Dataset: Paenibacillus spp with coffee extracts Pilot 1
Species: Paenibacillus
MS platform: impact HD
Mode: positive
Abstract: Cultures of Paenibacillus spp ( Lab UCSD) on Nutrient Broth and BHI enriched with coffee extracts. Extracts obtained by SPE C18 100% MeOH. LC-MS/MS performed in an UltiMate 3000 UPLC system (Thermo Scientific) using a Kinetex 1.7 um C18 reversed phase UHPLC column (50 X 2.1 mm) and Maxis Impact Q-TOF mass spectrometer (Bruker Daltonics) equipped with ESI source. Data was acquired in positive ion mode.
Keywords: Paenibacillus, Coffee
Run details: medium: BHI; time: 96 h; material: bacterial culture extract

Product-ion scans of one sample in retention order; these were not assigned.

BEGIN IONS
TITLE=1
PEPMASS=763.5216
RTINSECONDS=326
741.477 2
742.475 1
759.970 1
760.483 2
760.991 1
761.483 4
761.983 3
763.521 100
END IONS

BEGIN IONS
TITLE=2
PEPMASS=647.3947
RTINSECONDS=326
89.021 8
133.054 8
177.086 6
606.397 7
618.040 11
618.376 11
618.710 10
643.912 7
644.411 6
647.392 100
END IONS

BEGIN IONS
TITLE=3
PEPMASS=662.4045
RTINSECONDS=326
133.054 12
620.396 11
632.717 15
633.048 14
633.384 8
659.435 35
660.390 31
660.435 17
660.888 15
662.404 100
END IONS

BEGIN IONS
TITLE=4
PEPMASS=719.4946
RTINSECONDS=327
677.448 1
719.495 100
END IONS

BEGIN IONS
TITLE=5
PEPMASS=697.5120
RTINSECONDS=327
99.042 32
115.040 32
117.056 9
157.093 100
158.097 13
693.926 13
694.451 57
694.951 44
695.445 37
695.946 21
END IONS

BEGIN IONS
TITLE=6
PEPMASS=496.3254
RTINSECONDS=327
117.055 1
496.325 100
END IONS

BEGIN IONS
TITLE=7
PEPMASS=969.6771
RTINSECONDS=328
967.626 1
969.676 100
END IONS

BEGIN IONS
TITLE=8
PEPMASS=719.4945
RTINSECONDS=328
677.446 1
719.494 100
END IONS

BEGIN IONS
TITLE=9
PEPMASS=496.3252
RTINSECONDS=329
495.302 1
496.325 100
END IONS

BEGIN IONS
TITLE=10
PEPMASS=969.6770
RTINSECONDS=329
967.629 1
969.677 100
END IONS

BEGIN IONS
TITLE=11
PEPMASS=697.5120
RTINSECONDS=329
99.042 30
115.040 31
117.055 14
157.093 100
158.096 12
693.940 11
694.446 40
694.949 30
695.442 59
695.941 33
END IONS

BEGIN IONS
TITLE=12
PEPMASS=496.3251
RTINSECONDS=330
495.300 1
496.325 100
END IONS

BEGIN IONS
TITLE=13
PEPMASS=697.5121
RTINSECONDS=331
99.042 42
115.040 27
133.054 33
157.093 100
693.943 32
694.448 56
694.946 32
695.391 20
695.439 69
695.943 44
END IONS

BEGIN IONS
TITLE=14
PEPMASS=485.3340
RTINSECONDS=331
117.056 100
175.106 68
233.156 22
255.138 28
313.186 39
331.198 38
371.233 33
389.242 76
429.275 23
447.287 62
END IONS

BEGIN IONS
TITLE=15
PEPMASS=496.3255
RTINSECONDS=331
495.300 1
496.325 100
END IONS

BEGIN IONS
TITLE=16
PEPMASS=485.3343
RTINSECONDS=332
117.056 100
175.107 58
233.153 33
255.139 27
313.186 60
331.197 61
371.228 37
389.243 88
390.244 31
447.285 71
END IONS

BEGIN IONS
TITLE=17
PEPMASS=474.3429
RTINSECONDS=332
87.003 17
99.041 17
115.039 17
117.056 64
157.093 16
175.106 33
251.028 56
307.096 69
363.161 100
364.164 16
END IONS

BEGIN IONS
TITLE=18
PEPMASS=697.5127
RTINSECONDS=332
133.054 41
666.742 57
667.075 83
667.406 48
667.742 36
693.942 95
694.445 100
694.946 38
695.440 50
695.943 32
END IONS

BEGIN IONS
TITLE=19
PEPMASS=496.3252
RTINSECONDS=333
495.312 1
495.815 1
496.325 100
END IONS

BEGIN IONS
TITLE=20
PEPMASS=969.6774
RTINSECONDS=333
966.607 2
967.111 2
967.634 2
968.114 1
969.677 100
END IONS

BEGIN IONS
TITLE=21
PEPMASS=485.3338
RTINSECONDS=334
117.055 79
175.105 43
255.137 22
313.183 47
331.198 51
371.232 40
389.242 100
390.245 24
444.282 28
447.285 78
END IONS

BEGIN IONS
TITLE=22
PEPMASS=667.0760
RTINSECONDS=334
133.054 7
195.063 4
635.414 5
637.389 14
637.721 12
638.060 9
664.429 21
664.930 17
665.424 9
667.076 100
END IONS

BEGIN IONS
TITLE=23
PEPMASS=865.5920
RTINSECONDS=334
862.557 2
863.061 2
863.564 2
864.059 1
865.591 100
END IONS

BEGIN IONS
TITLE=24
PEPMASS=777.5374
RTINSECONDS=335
774.504 1
775.008 1
775.508 1
777.537 100
END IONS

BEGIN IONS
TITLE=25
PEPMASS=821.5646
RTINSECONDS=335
799.517 1
818.531 4
819.034 3
819.536 2
820.037 1
821.564 100
END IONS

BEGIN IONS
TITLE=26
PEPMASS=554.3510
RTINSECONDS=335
117.020 1
496.326 1
518.336 1
518.840 1
525.346 4
525.848 2
526.351 1
554.350 100
END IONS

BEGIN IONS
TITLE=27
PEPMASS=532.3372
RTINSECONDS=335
117.019 2
363.162 2
495.320 2
496.325 43
496.826 19
497.328 7
497.827 1
532.337 100
END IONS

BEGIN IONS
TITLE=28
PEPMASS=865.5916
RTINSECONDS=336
777.535 1
779.537 1
780.546 1
795.551 1
843.550 1
862.558 3
863.063 3
863.565 3
864.050 1
865.591 100
END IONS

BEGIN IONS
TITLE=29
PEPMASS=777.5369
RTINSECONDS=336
774.504 1
775.006 1
777.537 100
END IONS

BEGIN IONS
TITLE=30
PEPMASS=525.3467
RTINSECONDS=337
117.056 1
496.328 1
525.346 100
END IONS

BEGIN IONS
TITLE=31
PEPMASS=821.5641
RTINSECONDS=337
519.261 1
799.520 3
800.518 2
818.529 4
819.032 4
819.533 3
820.037 1
821.563 100
END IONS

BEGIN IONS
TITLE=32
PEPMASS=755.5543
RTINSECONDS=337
99.042 30
115.040 33
117.056 15
157.093 100
158.097 13
751.517 8
752.495 89
752.994 61
753.499 32
753.998 11
END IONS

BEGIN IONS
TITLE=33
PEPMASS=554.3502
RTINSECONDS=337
117.020 1
496.328 1
517.324 1
518.333 1
525.347 17
525.848 7
526.350 2
526.853 1
552.354 1
554.351 100
END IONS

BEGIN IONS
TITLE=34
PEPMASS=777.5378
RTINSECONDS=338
774.506 1
777.538 100
END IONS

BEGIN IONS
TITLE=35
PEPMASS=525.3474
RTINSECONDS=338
524.322 1
524.823 1
525.347 100
END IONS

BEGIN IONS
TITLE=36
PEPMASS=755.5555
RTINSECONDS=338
99.043 29
115.040 23
117.056 10
157.093 100
158.098 11
215.141 7
752.494 75
752.993 57
753.496 31
753.992 11
END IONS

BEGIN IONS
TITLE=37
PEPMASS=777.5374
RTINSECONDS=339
774.504 1
777.537 100
END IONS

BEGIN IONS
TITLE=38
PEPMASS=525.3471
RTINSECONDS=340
524.323 1
524.823 1
525.347 100
END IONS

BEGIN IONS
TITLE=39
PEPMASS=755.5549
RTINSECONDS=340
99.042 27
115.040 25
117.056 14
157.093 94
158.097 9
751.967 16
752.493 100
752.993 85
753.494 41
753.996 13
END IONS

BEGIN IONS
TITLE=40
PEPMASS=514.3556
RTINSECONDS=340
117.056 100
175.105 48
255.139 21
313.184 33
331.196 35
371.228 26
389.242 58
429.273 24
447.285 49
505.330 30
END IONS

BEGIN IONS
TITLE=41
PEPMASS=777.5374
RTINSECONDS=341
774.502 1
775.516 1
777.537 100
END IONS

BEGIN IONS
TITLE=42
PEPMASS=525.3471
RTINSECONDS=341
524.327 1
525.347 100
END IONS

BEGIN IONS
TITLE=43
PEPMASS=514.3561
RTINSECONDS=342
117.056 100
175.106 57
233.154 29
313.185 40
331.198 50
371.232 32
389.241 91
447.286 75
448.292 27
505.332 44
END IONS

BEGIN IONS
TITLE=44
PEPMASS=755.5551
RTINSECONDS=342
99.042 20
115.040 20
157.093 46
722.463 9
722.965 13
751.970 25
752.492 100
752.994 66
753.497 31
753.997 14
END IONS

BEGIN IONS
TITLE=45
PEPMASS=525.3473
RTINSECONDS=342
524.335 1
524.835 1
525.347 100
END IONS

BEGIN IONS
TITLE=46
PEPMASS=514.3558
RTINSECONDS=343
117.056 87
175.105 60
313.185 48
331.195 51
371.230 29
389.243 100
447.287 71
473.303 49
473.805 43
505.332 51
END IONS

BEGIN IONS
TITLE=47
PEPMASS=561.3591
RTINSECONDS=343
525.347 78
525.849 33
526.351 9
526.852 3
561.359 100
END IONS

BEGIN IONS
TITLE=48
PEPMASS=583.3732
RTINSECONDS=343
117.020 1
519.256 1
525.349 2
525.848 1
539.344 1
539.845 1
547.867 1
554.369 4
554.870 2
583.373 100
END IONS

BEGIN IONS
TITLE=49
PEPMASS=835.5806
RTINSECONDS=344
835.580 100
END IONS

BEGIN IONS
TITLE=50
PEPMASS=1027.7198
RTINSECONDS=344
1025.704 6
1027.718 100
END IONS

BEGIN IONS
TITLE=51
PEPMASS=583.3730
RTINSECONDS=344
117.020 1
519.259 1
525.345 1
525.848 1
540.354 1
554.368 6
554.870 3
555.370 1
581.377 1
583.373 100
END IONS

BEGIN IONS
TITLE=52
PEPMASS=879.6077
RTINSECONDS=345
857.561 1
858.562 1
879.607 100
END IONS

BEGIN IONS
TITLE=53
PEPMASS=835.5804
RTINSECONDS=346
835.580 100
END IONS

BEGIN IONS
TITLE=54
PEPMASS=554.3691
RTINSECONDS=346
525.347 1
554.369 100
END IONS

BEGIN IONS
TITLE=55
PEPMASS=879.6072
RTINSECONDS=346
857.559 2
879.606 100
END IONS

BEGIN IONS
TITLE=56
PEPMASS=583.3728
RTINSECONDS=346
117.019 1
519.258 2
542.320 1
546.350 2
546.854 1
554.368 23
554.871 9
555.371 3
581.374 2
583.372 100
END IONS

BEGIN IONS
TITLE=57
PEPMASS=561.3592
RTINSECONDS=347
131.037 2
524.340 7
524.838 3
525.346 40
525.849 23
526.349 9
558.019 2
558.352 5
559.360 11
561.358 100
END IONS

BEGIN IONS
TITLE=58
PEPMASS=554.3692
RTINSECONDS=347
553.344 2
553.846 1
554.369 100
END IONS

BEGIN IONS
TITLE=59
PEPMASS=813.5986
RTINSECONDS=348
99.042 29
115.040 25
117.057 13
157.093 100
158.096 13
175.106 7
215.141 9
781.508 4
782.015 4
810.524 5
END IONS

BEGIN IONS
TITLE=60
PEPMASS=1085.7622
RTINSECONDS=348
1083.713 1
1085.761 100
END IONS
